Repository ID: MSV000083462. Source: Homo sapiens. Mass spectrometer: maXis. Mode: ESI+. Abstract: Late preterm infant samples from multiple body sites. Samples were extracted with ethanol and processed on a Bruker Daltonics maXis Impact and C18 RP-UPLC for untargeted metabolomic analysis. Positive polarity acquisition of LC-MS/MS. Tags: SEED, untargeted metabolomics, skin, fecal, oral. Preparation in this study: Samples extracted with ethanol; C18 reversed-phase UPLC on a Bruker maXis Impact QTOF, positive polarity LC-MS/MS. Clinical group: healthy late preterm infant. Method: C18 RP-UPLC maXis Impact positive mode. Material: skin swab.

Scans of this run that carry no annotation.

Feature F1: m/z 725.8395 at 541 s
725.841 [100] 723.491 [27] 438.277 [5] 409.268 [5] 389.258 [5] 365.147 [7] 337.107 [5]

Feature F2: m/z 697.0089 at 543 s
695.479 [9] 665.601 [30] 401.358 [44] 385.338 [12] 384.332 [100] 355.309 [7] 337.109 [9] 131.086 [6] 117.092 [9]

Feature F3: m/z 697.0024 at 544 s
665.604 [27] 563.393 [7] 401.360 [42] 385.332 [12] 384.333 [100] 355.304 [15] 337.110 [18] 175.135 [9]

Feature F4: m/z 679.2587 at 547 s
677.453 [6] 677.413 [4] 664.648 [2] 663.647 [2] 646.641 [4] 645.639 [13] 381.386 [19] 367.149 [3] 366.145 [22] 365.141 [100] 364.363 [3] 338.110 [10] 337.109 [47] 108.086 [2] 100.113 [3]

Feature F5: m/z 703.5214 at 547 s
701.528 [8] 701.457 [3] 700.984 [10] 700.490 [19] 699.988 [43] 699.492 [4] 666.613 [12] 665.607 [34] 402.362 [12] 401.359 [49] 385.336 [29] 384.332 [100] 366.136 [5] 365.142 [39] 355.308 [9] 337.109 [6] 233.173 [3] 175.136 [8] 157.125 [7] 131.087 [6] 117.093 [7] 115.076 [6] 87.047 [4]

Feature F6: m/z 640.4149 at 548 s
640.416 [100] 638.356 [5] 637.455 [13] 617.417 [9] 337.108 [15] 326.205 [6] 325.205 [20] 87.049 [6]

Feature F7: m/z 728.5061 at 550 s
728.507 [100] 726.841 [4] 726.506 [10] 726.174 [20] 725.986 [1] 725.842 [35] 725.506 [31] 724.984 [2] 679.470 [2] 621.421 [2] 505.341 [1] 447.296 [2] 389.259 [1] 117.089 [2]

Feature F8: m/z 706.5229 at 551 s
704.647 [9] 703.629 [5] 702.964 [5] 505.344 [7] 401.291 [6] 385.329 [5] 366.144 [16] 365.141 [100] 337.111 [9] 323.092 [9] 233.176 [14] 176.139 [5] 175.138 [23] 166.126 [11] 157.122 [20] 137.108 [9] 117.092 [41] 115.078 [17] 108.088 [23] 99.083 [10] 87.046 [8] 79.068 [6] 59.055 [7]

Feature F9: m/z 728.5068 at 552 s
728.506 [100] 726.842 [4] 726.506 [6] 726.173 [12] 725.997 [1] 725.839 [21] 725.710 [1] 725.610 [1] 725.505 [20] 725.439 [1] 724.988 [1] 679.471 [1] 621.429 [1] 563.384 [1] 505.343 [2] 447.303 [2] 389.267 [1] 337.105 [1] 331.208 [1] 233.180 [1] 186.129 [1] 175.137 [1] 157.103 [1] 117.092 [1]

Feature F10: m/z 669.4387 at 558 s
669.439 [100] 667.458 [15] 667.407 [19] 666.446 [6] 647.429 [6] 646.442 [10] 365.135 [10] 325.207 [7]

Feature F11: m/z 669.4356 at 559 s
669.436 [100] 667.408 [14] 666.502 [4] 666.450 [9] 646.933 [9] 646.445 [6] 365.146 [7] 325.204 [5] 311.299 [5]

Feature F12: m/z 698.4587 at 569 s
698.458 [100] 675.450 [5] 384.325 [4] 337.117 [4]

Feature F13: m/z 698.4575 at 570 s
698.460 [100] 675.953 [7] 675.449 [7] 401.353 [5] 384.333 [6] 337.109 [7] 282.281 [6]

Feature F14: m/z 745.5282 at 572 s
744.010 [19] 743.505 [39] 743.003 [100] 742.501 [99] 737.506 [6] 719.474 [5] 679.468 [6] 563.384 [5] 505.331 [5] 503.327 [5] 447.303 [9] 438.290 [6] 389.257 [9] 337.104 [5] 311.189 [5] 185.117 [5] 175.133 [12] 157.125 [6] 117.091 [8] 115.076 [14] 99.084 [5]

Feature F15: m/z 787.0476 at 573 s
787.050 [100] 785.532 [4] 737.508 [2] 679.465 [2] 563.383 [2] 505.352 [2] 447.300 [2] 389.250 [1] 337.107 [2]

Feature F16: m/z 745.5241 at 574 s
745.519 [85] 744.014 [12] 743.504 [41] 743.000 [100] 742.503 [96] 735.487 [6] 621.423 [9] 447.302 [7] 409.276 [6] 389.262 [8] 337.117 [6] 115.077 [10] 87.045 [6]

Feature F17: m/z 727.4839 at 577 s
727.478 [100] 725.903 [4] 725.834 [48] 725.500 [56] 704.978 [5] 704.472 [6] 621.429 [6] 563.380 [6] 505.340 [5] 447.299 [7] 390.261 [5] 389.250 [6] 337.111 [5] 233.168 [5] 215.129 [4] 200.126 [5] 195.154 [5] 186.125 [6] 175.137 [16] 157.125 [8] 117.092 [17] 115.075 [7] 108.084 [6] 99.082 [10]

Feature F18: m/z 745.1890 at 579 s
745.184 [100] 743.006 [6] 742.504 [13] 679.471 [5] 554.370 [6] 496.331 [6] 409.273 [6] 389.251 [6] 380.249 [4] 337.112 [6] 117.089 [6]

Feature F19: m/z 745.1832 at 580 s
745.184 [100] 742.502 [5] 737.500 [4] 554.373 [6] 525.357 [5] 505.344 [4] 496.342 [4] 438.290 [6] 409.273 [4] 380.750 [4] 117.092 [4]

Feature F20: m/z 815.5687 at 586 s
815.568 [100] 679.474 [2] 621.425 [2] 505.333 [2] 457.365 [1] 447.306 [2] 389.250 [2] 338.102 [1] 337.106 [4] 186.125 [1]

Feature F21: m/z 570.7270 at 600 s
570.720 [100] 232.112 [7]

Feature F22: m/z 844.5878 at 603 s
844.588 [100] 621.414 [3] 563.383 [3] 505.337 [4] 337.102 [5] 117.093 [4]

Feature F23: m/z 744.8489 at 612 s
744.849 [100] 679.480 [5] 389.259 [7] 117.093 [4] 115.075 [5] 108.088 [4]

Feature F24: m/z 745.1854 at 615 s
745.185 [100] 737.504 [4] 389.268 [5] 175.137 [4] 166.127 [4] 117.093 [4]

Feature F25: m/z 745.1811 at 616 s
745.181 [100] 438.793 [4] 233.176 [4] 175.131 [6] 117.091 [8] 115.075 [5] 108.086 [4]

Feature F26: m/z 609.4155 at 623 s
609.751 [85] 609.415 [100] 609.354 [6] 609.081 [17] 608.742 [19]

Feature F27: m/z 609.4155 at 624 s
609.416 [100] 606.437 [2] 505.342 [3] 447.302 [3] 261.109 [3] 232.117 [3] 115.076 [2]

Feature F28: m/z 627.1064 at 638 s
625.040 [14] 624.382 [7] 624.040 [100] 623.039 [8] 622.035 [4] 560.022 [5] 559.026 [4] 542.016 [6] 505.341 [3] 496.335 [4] 467.308 [3] 447.297 [4] 438.795 [4] 438.284 [4] 409.276 [4] 249.066 [4] 232.117 [4] 175.135 [4]

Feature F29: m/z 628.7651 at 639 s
628.763 [100] 563.380 [2] 467.309 [2] 447.299 [3] 389.242 [2] 286.881 [1] 268.875 [1] 233.171 [1] 233.115 [2] 174.071 [2]

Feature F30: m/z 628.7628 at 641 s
628.763 [100] 625.395 [1] 621.423 [3] 563.388 [2] 467.314 [2] 447.302 [2] 438.292 [2] 409.268 [2] 400.266 [2] 389.254 [3] 286.886 [3] 268.874 [2] 250.862 [1] 203.091 [2] 174.073 [2] 117.092 [3]
